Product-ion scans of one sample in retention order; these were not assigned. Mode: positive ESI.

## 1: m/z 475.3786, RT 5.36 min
mass = 81.0702, 95.0858, 107.0857, 109.1013, 111.0806, 119.0855, 121.1012, 123.1169, 133.1011, 135.0802, 135.1167, 147.1168, 149.1323, 161.1325, 189.1636, 199.1478, 203.1790, 217.1585
Int. = 405, 1000, 479, 942, 275, 314, 663, 964, 387, 336, 540, 401, 300, 343, 271, 259, 283, 536

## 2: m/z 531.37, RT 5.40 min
mass = 109.1012, 147.1170, 195.0998, 239.1260, 263.1625, 329.2102, 331.2241, 347.2188, 348.2225, 414.2699, 415.2807, 431.2751, 498.3273, 499.3388, 500.3427, 513.3553, 514.3594, 531.3655
Int. = 20, 11, 21, 22, 20, 26, 29, 293, 28, 20, 47, 11, 12, 177, 27, 68, 12, 1000

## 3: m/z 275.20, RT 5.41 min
mass = 55.0549, 67.0548, 69.0704, 79.0546, 81.0703, 91.0546, 93.0702, 95.0859, 105.0701, 107.0857, 119.0856, 121.1012, 131.0857, 133.1011, 145.1009, 147.1166, 159.1166, 275.2004
Int. = 195, 224, 238, 208, 384, 516, 324, 298, 833, 300, 717, 194, 254, 1000, 334, 762, 251, 969

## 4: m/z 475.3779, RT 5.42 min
mass = 71.0497, 81.0703, 93.0701, 95.0859, 107.0858, 109.1014, 119.0859, 121.1013, 123.1169, 133.1012, 135.1169, 147.1167, 149.1324, 159.1171, 161.1322, 173.1323, 187.1481, 201.1636
Int. = 348, 566, 454, 823, 707, 1000, 390, 698, 514, 580, 530, 644, 457, 348, 406, 326, 321, 462

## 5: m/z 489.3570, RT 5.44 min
mass = 69.0704, 81.0704, 93.0702, 95.0861, 105.0704, 107.0857, 109.1014, 119.0857, 121.1007, 123.1171, 125.0963, 133.1017, 135.1167, 145.1009, 147.1170, 149.0961, 159.1167, 163.1116
Int. = 249, 511, 481, 558, 383, 1000, 896, 396, 477, 292, 379, 420, 466, 298, 581, 262, 310, 244

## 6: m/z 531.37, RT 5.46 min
mass = 63.9442, 124.0502, 176.1173, 195.0996, 209.1151, 245.1514, 261.1468, 263.1625, 277.1788, 291.1933, 329.2093, 347.2201, 379.2465, 415.2806, 499.3397, 500.3430, 513.3561, 531.3658
Int. = 116, 55, 36, 29, 43, 34, 36, 34, 32, 33, 97, 109, 31, 63, 439, 72, 111, 1000

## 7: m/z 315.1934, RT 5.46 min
mass = 81.0704, 93.0703, 95.0858, 107.0857, 109.1015, 119.0855, 121.1012, 133.1010, 135.1169, 145.1009, 147.1166, 161.1322, 173.1325, 175.1480, 187.1118, 187.1478, 199.1117, 315.1940
Int. = 255, 171, 405, 244, 341, 152, 261, 197, 167, 233, 166, 201, 166, 152, 1000, 171, 181, 224

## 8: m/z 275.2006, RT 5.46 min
mass = 55.0550, 67.0547, 69.0704, 81.0703, 91.0546, 93.0702, 95.0858, 105.0701, 107.0856, 119.0856, 121.1012, 131.0856, 133.1011, 145.1010, 147.1166, 159.1167, 161.1323, 275.2002
Int. = 193, 278, 195, 404, 476, 336, 280, 787, 235, 763, 197, 236, 1000, 245, 706, 264, 250, 886

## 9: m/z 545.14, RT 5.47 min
mass = 261.1453, 345.2032, 413.2673, 414.0747, 427.0810, 429.0991, 441.0966, 444.0821, 445.0918, 455.0727, 456.0843, 459.1070, 460.1111, 470.0998, 471.1076, 487.1021, 513.3188, 545.1437
Int. = 148, 122, 132, 85, 220, 188, 116, 116, 259, 94, 188, 1000, 193, 178, 386, 549, 153, 97

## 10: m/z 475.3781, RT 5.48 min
mass = 81.0704, 93.0704, 95.0859, 107.0859, 109.1014, 111.0806, 119.0858, 121.1015, 123.1169, 125.0961, 127.1118, 133.1015, 135.1168, 145.1012, 147.1168, 149.1326, 159.1167, 175.1481
Int. = 420, 380, 723, 526, 1000, 231, 363, 602, 338, 278, 277, 386, 458, 232, 381, 290, 307, 228

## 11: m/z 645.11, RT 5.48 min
mass = 135.0420, 431.0762, 432.0797, 549.1183, 550.1214, 565.1119, 645.1048
Int. = 57, 746, 79, 1000, 163, 68, 25

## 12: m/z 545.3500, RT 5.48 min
mass = 63.9769, 261.1460, 345.2034, 413.2672, 427.0802, 428.0862, 429.0965, 441.0991, 445.0913, 456.0833, 459.1071, 460.1111, 470.0993, 471.1069, 487.1023, 488.1064, 513.3192, 545.3421
Int. = 158, 214, 159, 232, 291, 113, 243, 141, 305, 208, 1000, 252, 202, 469, 588, 143, 186, 188

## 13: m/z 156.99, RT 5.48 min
mass = 74.9380, 78.9975, 92.9484, 97.0078, 106.9921, 110.0715, 115.9642, 116.9731, 125.0025, 133.9745, 142.0776
Int. = 307, 21, 105, 59, 137, 21, 1000, 24, 188, 207, 29

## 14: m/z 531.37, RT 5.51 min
mass = 63.9421, 124.0498, 209.1154, 263.1615, 277.1776, 303.1945, 329.2090, 331.2243, 347.2196, 361.2350, 397.2727, 415.2826, 431.2773, 455.3138, 499.3391, 500.3437, 513.3572, 531.3658
Int. = 118, 34, 47, 37, 41, 36, 100, 210, 78, 33, 33, 105, 44, 32, 517, 99, 109, 1000

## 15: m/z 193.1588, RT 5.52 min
mass = 69.0705, 71.0498, 81.0704, 85.0653, 93.0703, 95.0494, 95.0859, 105.0701, 107.0858, 109.0650, 109.1015, 119.0857, 123.1170, 133.1012, 135.1168, 137.0961, 175.1481, 193.1587
Int. = 326, 311, 245, 190, 396, 295, 319, 180, 567, 900, 309, 404, 367, 438, 924, 322, 847, 1000

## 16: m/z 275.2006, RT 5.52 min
mass = 55.0550, 67.0548, 79.0548, 81.0703, 91.0546, 93.0702, 95.0859, 105.0702, 107.0858, 119.0857, 121.1011, 131.0857, 133.1012, 145.1012, 147.1168, 159.1166, 161.1326, 275.2004
Int. = 223, 311, 238, 476, 458, 310, 319, 909, 354, 810, 269, 283, 1000, 289, 770, 324, 239, 930

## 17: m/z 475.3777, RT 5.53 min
mass = 69.0704, 81.0703, 93.0702, 95.0858, 107.0858, 109.1014, 119.0857, 121.1011, 123.1170, 125.0961, 127.1116, 133.1011, 135.1168, 145.1011, 147.1168, 149.1329, 159.1170, 173.1326
Int. = 422, 708, 535, 825, 1000, 977, 458, 686, 420, 345, 356, 660, 673, 327, 634, 394, 344, 310

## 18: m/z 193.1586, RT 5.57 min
mass = 69.0704, 71.0497, 81.0704, 85.0654, 93.0702, 95.0495, 95.0857, 105.0702, 107.0858, 109.0650, 109.1014, 119.0856, 123.1169, 133.1011, 135.1168, 137.0959, 175.1480, 193.1586
Int. = 296, 240, 292, 174, 464, 301, 329, 258, 581, 890, 294, 462, 337, 419, 954, 220, 826, 1000

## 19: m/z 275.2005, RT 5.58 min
mass = 55.0549, 67.0548, 79.0547, 81.0703, 91.0546, 93.0702, 95.0858, 105.0701, 107.0857, 119.0856, 121.1014, 133.1011, 145.1011, 147.1167, 149.0960, 159.1165, 161.1320, 275.2004
Int. = 347, 398, 338, 483, 426, 394, 371, 855, 473, 867, 294, 1000, 383, 747, 329, 288, 262, 854

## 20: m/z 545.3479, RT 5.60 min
mass = 165.0883, 177.0883, 191.1043, 203.1036, 229.1197, 245.1147, 245.1505, 261.1459, 329.1710, 329.2090, 345.2044, 395.2556, 411.2499, 413.2653, 429.2607, 513.3203, 527.3335, 545.3414
Int. = 119, 204, 105, 57, 1000, 61, 178, 210, 59, 115, 133, 130, 114, 185, 113, 253, 58, 204

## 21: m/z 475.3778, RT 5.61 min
mass = 69.0704, 71.0498, 81.0703, 93.0702, 95.0859, 105.0699, 107.0860, 109.1014, 119.0858, 121.1013, 123.1167, 125.0961, 127.1120, 133.1007, 135.1169, 147.1169, 149.1323, 159.1166
Int. = 316, 421, 596, 544, 625, 332, 695, 1000, 404, 523, 352, 419, 573, 486, 528, 530, 384, 327

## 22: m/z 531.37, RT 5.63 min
mass = 63.9444, 80.0237, 124.0495, 151.0726, 209.1145, 261.1463, 263.1620, 277.1762, 278.1853, 331.2245, 347.2188, 379.2465, 415.2805, 455.3141, 499.3392, 500.3432, 513.3560, 531.3655
Int. = 111, 65, 73, 62, 92, 66, 75, 68, 59, 47, 352, 55, 80, 50, 1000, 160, 152, 665

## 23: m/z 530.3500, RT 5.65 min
mass = 124.0498, 177.0890, 209.1148, 245.1507, 261.1461, 263.1621, 277.1778, 329.2082, 331.2244, 345.2028, 347.2192, 413.2677, 415.2823, 497.3193, 498.3269, 499.3395, 513.3544, 530.3542
Int. = 82, 62, 115, 104, 160, 86, 74, 108, 96, 55, 196, 108, 223, 99, 58, 1000, 160, 335

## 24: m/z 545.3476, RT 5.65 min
mass = 177.0881, 193.0830, 203.1045, 229.1198, 243.1360, 245.1506, 261.1460, 313.1758, 327.1951, 329.2079, 345.2028, 381.2398, 395.2541, 397.2346, 413.2646, 495.3076, 513.3183, 545.3459
Int. = 388, 91, 182, 1000, 84, 481, 284, 190, 86, 91, 293, 244, 224, 252, 266, 100, 104, 326

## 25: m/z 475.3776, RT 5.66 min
mass = 69.0704, 71.0498, 81.0705, 93.0704, 95.0860, 105.0704, 107.0857, 109.1014, 119.0858, 121.1013, 123.1170, 125.0959, 127.1118, 133.1012, 135.1167, 145.1012, 147.1168, 149.1325
Int. = 434, 377, 905, 480, 937, 369, 968, 1000, 382, 898, 377, 409, 445, 421, 566, 401, 709, 578

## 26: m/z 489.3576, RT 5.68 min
mass = 69.0703, 81.0704, 93.0703, 95.0859, 105.0702, 107.0860, 109.1014, 119.0856, 121.1014, 123.1171, 125.0961, 133.1012, 135.1170, 145.1010, 147.1168, 159.1168, 173.1325, 177.0548
Int. = 329, 637, 506, 919, 378, 855, 1000, 460, 535, 353, 345, 470, 503, 487, 475, 334, 347, 389

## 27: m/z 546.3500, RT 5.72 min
mass = 80.0238, 177.0891, 209.1140, 229.1201, 245.1508, 261.1461, 279.1565, 297.1822, 298.1841, 313.1770, 345.2028, 347.2193, 413.2657, 415.2828, 431.2748, 497.3215, 513.3523, 515.3351
Int. = 118, 104, 116, 333, 123, 160, 109, 265, 109, 128, 90, 1000, 122, 619, 88, 112, 88, 249

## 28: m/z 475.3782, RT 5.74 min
mass = 71.0497, 81.0703, 93.0702, 95.0858, 105.0699, 107.0857, 109.1014, 119.0856, 121.1012, 133.1010, 135.1167, 145.1009, 147.1168, 149.1322, 159.1167, 161.1324, 173.1322, 201.1633
Int. = 350, 502, 410, 844, 340, 726, 1000, 401, 629, 377, 507, 433, 595, 407, 380, 349, 352, 393

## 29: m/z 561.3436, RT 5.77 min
mass = 161.0575, 177.0884, 193.0840, 203.1049, 217.1198, 229.1199, 243.1351, 245.1146, 261.1456, 299.2094, 327.1920, 329.1725, 370.9767, 379.2235, 395.2565, 397.2354, 418.1508, 500.3775
Int. = 177, 81, 44, 172, 95, 1000, 62, 81, 421, 43, 56, 152, 45, 149, 65, 369, 42, 57

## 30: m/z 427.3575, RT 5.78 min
mass = 81.0704, 95.0859, 105.0701, 107.0858, 109.1015, 119.0857, 121.1012, 133.1013, 135.1167, 137.1324, 145.1012, 147.1168, 159.1168, 161.1324, 175.1483, 189.1635, 191.1793, 201.1637
Int. = 675, 1000, 396, 577, 570, 503, 478, 370, 456, 362, 521, 435, 482, 468, 353, 440, 545, 654

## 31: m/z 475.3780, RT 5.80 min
mass = 69.0704, 81.0703, 93.0703, 95.0859, 107.0858, 109.1014, 119.0857, 121.1012, 123.1168, 133.1012, 135.1167, 145.1010, 147.1168, 149.1326, 159.1164, 161.1323, 175.1480, 189.1636
Int. = 356, 696, 458, 989, 938, 884, 472, 692, 439, 671, 768, 338, 519, 455, 341, 1000, 524, 365

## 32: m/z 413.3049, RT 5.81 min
mass = 69.0704, 81.0704, 85.0652, 93.0702, 95.0858, 105.0700, 107.0858, 109.1014, 119.0856, 121.1012, 131.0853, 133.1012, 135.1169, 145.1009, 147.1167, 159.1164, 161.1325, 173.1323
Int. = 447, 849, 336, 1000, 924, 523, 874, 808, 738, 726, 362, 827, 653, 517, 656, 785, 430, 395

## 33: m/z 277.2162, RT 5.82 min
mass = 67.0548, 69.0705, 71.0861, 79.0547, 81.0704, 83.0860, 93.0703, 95.0859, 99.0808, 105.0701, 107.0858, 109.1015, 119.0857, 121.1013, 133.1011, 135.1168, 149.1325, 277.2163
Int. = 372, 205, 325, 563, 622, 173, 1000, 505, 171, 200, 803, 207, 176, 667, 185, 827, 253, 350

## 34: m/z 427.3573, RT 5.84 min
mass = 81.0704, 95.0859, 107.0858, 109.1014, 119.0857, 121.1013, 123.1170, 133.1012, 135.1169, 147.1168, 149.1325, 161.1324, 163.1481, 175.1481, 189.1638, 205.1586, 409.3466, 427.3571
Int. = 377, 631, 630, 366, 313, 572, 233, 293, 496, 226, 225, 1000, 285, 354, 430, 241, 245, 443

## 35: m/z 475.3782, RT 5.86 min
mass = 69.0705, 81.0704, 95.0860, 107.0859, 109.1016, 119.0856, 121.1016, 123.1169, 133.1010, 135.1171, 137.1325, 147.1166, 149.1328, 159.1166, 161.1324, 173.1328, 175.1483, 177.1639
Int. = 286, 482, 696, 708, 647, 369, 655, 396, 454, 511, 268, 296, 282, 257, 1000, 251, 383, 248

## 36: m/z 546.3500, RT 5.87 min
mass = 80.0237, 161.0576, 177.0883, 209.1140, 229.1197, 245.1151, 245.1509, 261.1463, 277.1765, 279.1569, 297.1824, 313.1769, 329.2092, 413.2648, 415.2824, 445.2927, 497.3252, 515.3344
Int. = 96, 193, 86, 97, 363, 125, 82, 91, 91, 269, 121, 245, 86, 81, 1000, 98, 147, 208

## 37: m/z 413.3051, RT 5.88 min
mass = 69.0704, 81.0704, 93.0702, 95.0859, 105.0701, 107.0857, 109.1013, 119.0854, 121.1013, 131.0854, 133.1011, 135.1168, 145.1011, 147.1167, 157.1014, 159.1166, 161.1328, 173.1322
Int. = 380, 936, 851, 1000, 636, 991, 680, 645, 686, 342, 700, 569, 479, 566, 313, 770, 422, 463

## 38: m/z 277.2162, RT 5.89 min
mass = 55.0550, 67.0549, 69.0705, 79.0547, 81.0704, 91.0548, 93.0703, 95.0859, 105.0701, 107.0858, 119.0857, 121.1013, 133.1013, 135.1168, 147.1170, 149.1324, 235.1691, 277.2165
Int. = 158, 276, 242, 522, 478, 156, 1000, 404, 194, 595, 162, 468, 193, 435, 156, 238, 289, 187

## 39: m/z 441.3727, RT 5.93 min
mass = 81.0703, 95.0858, 107.0858, 109.1013, 119.0857, 121.1012, 123.1169, 133.1011, 135.1168, 137.1324, 147.1166, 149.1324, 151.1480, 161.1322, 163.1480, 181.1222, 189.1635, 289.2159
Int. = 373, 1000, 433, 968, 226, 448, 500, 384, 344, 613, 522, 344, 447, 352, 264, 329, 212, 360

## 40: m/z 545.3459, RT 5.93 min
mass = 161.0578, 177.0884, 193.0835, 203.1036, 229.1192, 243.1358, 245.1145, 245.1514, 257.1484, 261.1461, 277.1404, 313.1769, 313.2124, 327.1935, 329.2073, 345.2003, 413.2265, 545.3425
Int. = 807, 370, 190, 128, 1000, 166, 739, 178, 117, 162, 208, 451, 358, 129, 174, 127, 190, 133

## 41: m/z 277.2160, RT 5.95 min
mass = 55.0549, 67.0548, 69.0705, 79.0547, 81.0340, 81.0704, 91.0546, 93.0702, 95.0495, 95.0859, 105.0702, 107.0858, 109.1013, 119.0857, 121.1012, 133.1013, 151.1117, 277.2162
Int. = 299, 707, 655, 633, 733, 885, 298, 1000, 720, 448, 376, 642, 331, 299, 285, 373, 411, 492

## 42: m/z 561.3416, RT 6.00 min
mass = 64.0178, 64.0216, 161.0571, 189.0879, 193.0832, 229.1202, 243.1339, 259.1296, 261.1459, 313.1757, 329.1697, 360.0092, 555.4801
Int. = 388, 366, 1000, 86, 292, 328, 79, 78, 79, 57, 69, 60, 58

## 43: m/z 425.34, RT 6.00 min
mass = 69.0704, 81.0704, 93.0703, 95.0859, 107.0858, 109.1015, 119.0857, 121.1013, 123.1170, 133.1012, 135.1168, 147.1168, 149.1325, 161.1324, 163.1479, 189.1639, 191.1794, 203.1796
Int. = 324, 535, 352, 926, 663, 1000, 413, 740, 534, 595, 779, 471, 562, 482, 448, 331, 352, 453

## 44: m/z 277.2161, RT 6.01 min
mass = 55.0549, 67.0548, 69.0704, 79.0547, 81.0703, 91.0546, 93.0702, 95.0859, 105.0702, 107.0857, 109.1013, 119.0857, 121.1012, 133.1011, 135.1167, 147.1169, 149.1325, 277.2175
Int. = 151, 346, 312, 575, 504, 130, 1000, 390, 193, 731, 254, 213, 640, 199, 611, 155, 271, 157

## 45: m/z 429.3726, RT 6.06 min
mass = 81.0703, 93.0702, 95.0858, 107.0857, 109.1014, 119.0856, 121.1013, 123.1169, 133.1011, 135.1167, 147.1166, 149.1324, 161.1324, 163.1479, 175.1479, 189.1636, 207.1742, 208.1778
Int. = 165, 74, 524, 148, 217, 390, 145, 159, 229, 305, 135, 121, 83, 103, 87, 830, 1000, 76

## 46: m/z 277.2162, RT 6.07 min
mass = 55.0549, 67.0548, 69.0704, 79.0546, 81.0703, 83.0859, 93.0702, 95.0858, 105.0701, 107.0857, 109.1013, 119.0857, 121.1012, 133.1011, 135.1167, 137.0595, 147.1166, 149.1322
Int. = 153, 314, 226, 503, 519, 156, 1000, 330, 166, 656, 198, 183, 551, 189, 542, 994, 166, 241

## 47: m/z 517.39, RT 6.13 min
mass = 81.0704, 95.0859, 105.0701, 107.0858, 109.1015, 119.0856, 121.1014, 123.1169, 133.1012, 135.1168, 147.1167, 149.1322, 161.1321, 217.1954, 416.2841, 484.3469, 499.3742, 517.3860
Int. = 53, 106, 31, 75, 144, 37, 74, 46, 55, 50, 60, 42, 40, 34, 65, 59, 39, 1000

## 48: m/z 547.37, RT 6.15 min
mass = 137.0570, 151.0726, 165.0888, 209.1151, 233.1508, 277.1772, 279.1563, 280.1599, 287.1613, 307.1872, 347.2188, 361.2343, 377.2287, 415.2838, 429.2617, 497.3219, 513.3539, 515.3323
Int. = 79, 186, 145, 40, 38, 47, 1000, 43, 73, 76, 212, 78, 39, 42, 47, 92, 107, 134

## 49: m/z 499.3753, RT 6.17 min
mass = 69.0707, 81.0707, 93.0706, 95.0860, 107.0860, 109.1017, 119.0863, 121.1018, 123.1173, 133.1019, 135.1174, 147.1178, 161.1340, 478.8602, 481.3649, 496.3666, 496.8727, 499.3778
Int. = 13, 41, 27, 52, 53, 48, 26, 36, 35, 27, 23, 28, 14, 13, 29, 45, 37, 1000

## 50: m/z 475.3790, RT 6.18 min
mass = 69.0706, 71.0498, 81.0703, 95.0860, 107.0859, 109.1016, 119.0859, 121.1015, 123.1172, 133.1013, 135.1170, 147.1172, 149.1327, 159.1171, 161.1326, 173.1327, 187.1484, 201.1648
Int. = 192, 206, 275, 536, 392, 1000, 288, 484, 256, 261, 284, 346, 266, 259, 236, 263, 293, 234

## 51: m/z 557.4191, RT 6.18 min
mass = 81.0707, 497.3602, 498.3669, 557.4195
Int. = 6, 141, 23, 1000

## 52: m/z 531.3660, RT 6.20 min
mass = 160.0862, 203.1032, 229.1197, 263.1615, 279.1562, 331.2245, 345.2399, 361.2359, 397.2711, 399.2468, 399.2931, 413.2647, 415.2798, 431.2769, 481.3285, 497.3613, 499.3390, 531.3655
Int. = 72, 76, 67, 1000, 74, 534, 112, 81, 97, 79, 164, 90, 74, 147, 139, 76, 261, 467

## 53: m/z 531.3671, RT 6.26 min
mass = 64.0298, 64.0336, 125.0578, 165.0887, 193.1205, 194.1280, 263.1617, 279.1555, 331.2246, 363.2137, 397.2715, 399.2873, 400.2905, 415.2856, 431.2767, 499.3370, 513.3557, 531.3665
Int. = 97, 71, 46, 44, 56, 78, 462, 63, 215, 74, 55, 1000, 177, 99, 52, 140, 54, 431

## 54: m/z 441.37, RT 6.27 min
mass = 69.0705, 81.0704, 93.0703, 95.0859, 107.0858, 109.1014, 119.0856, 121.1013, 123.1169, 133.1011, 135.1168, 137.1324, 147.1166, 149.1324, 159.1168, 161.1324, 175.1483, 201.1640
Int. = 243, 480, 272, 927, 604, 1000, 285, 556, 392, 381, 468, 275, 410, 326, 255, 287, 261, 254

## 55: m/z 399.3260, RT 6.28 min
mass = 69.0704, 81.0703, 93.0702, 95.0859, 107.0858, 109.1014, 119.0857, 121.1013, 123.1169, 133.1012, 135.1168, 147.1168, 149.1323, 159.1170, 161.1326, 177.1272, 191.1794, 203.1793
Int. = 224, 459, 330, 1000, 494, 521, 306, 514, 231, 286, 589, 382, 455, 212, 231, 194, 572, 182

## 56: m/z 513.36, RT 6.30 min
mass = 64.0195, 107.0859, 215.1406, 245.1518, 259.1659, 261.1458, 313.2134, 329.2082, 330.2121, 343.2233, 361.2353, 397.2716, 413.2672, 481.3295, 482.3335, 495.3453, 496.3489, 513.3550
Int. = 144, 21, 35, 102, 30, 149, 33, 171, 21, 101, 48, 49, 47, 350, 70, 92, 19, 1000

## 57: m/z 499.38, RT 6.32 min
mass = 81.0705, 93.0704, 95.0859, 107.0860, 109.1016, 121.1014, 123.1173, 133.1016, 135.1174, 145.1009, 147.1171, 149.1330, 159.1169, 189.1644, 191.1795, 203.1801, 481.3651, 499.3764
Int. = 76, 54, 146, 99, 148, 130, 50, 63, 76, 41, 46, 46, 44, 45, 82, 71, 54, 1000

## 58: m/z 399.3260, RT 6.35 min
mass = 69.0704, 81.0704, 93.0703, 95.0859, 105.0703, 107.0857, 109.1014, 119.0857, 121.1013, 133.1011, 135.1169, 147.1168, 149.1324, 159.1167, 161.1324, 163.1482, 177.1275, 191.1793
Int. = 192, 510, 325, 1000, 208, 495, 519, 312, 568, 341, 626, 404, 541, 215, 324, 196, 195, 652

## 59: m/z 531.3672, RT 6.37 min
mass = 64.0452, 161.0570, 165.0884, 203.1044, 207.1355, 261.1451, 279.1560, 329.2085, 331.2228, 347.2190, 399.2480, 399.2928, 413.2641, 431.2758, 467.3120, 481.3275, 499.3384, 531.3677
Int. = 527, 159, 178, 156, 272, 188, 302, 219, 363, 277, 253, 561, 241, 311, 228, 365, 1000, 375

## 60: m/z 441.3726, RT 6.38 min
mass = 69.0705, 81.0705, 93.0704, 95.0860, 107.0860, 109.1016, 119.0859, 121.1015, 123.1171, 133.1014, 135.1170, 147.1169, 149.1327, 159.1171, 161.1328, 163.1483, 189.1640, 203.1798
Int. = 283, 655, 253, 1000, 583, 857, 301, 552, 353, 284, 526, 337, 354, 208, 308, 253, 251, 211

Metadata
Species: Euphorbiaceae
Mass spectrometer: Q-Exactive Plus
Preparation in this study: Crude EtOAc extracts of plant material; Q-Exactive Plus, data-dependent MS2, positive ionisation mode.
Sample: extract: ethyl acetate; material: plant crude extract; method: Q-Exactive Plus, ddMS2, positive mode; setting: New Caledonia
Study: New Caledonian Euphorbiaceae part1
Tags: euphorbiaceae, new-caledonia
MassIVE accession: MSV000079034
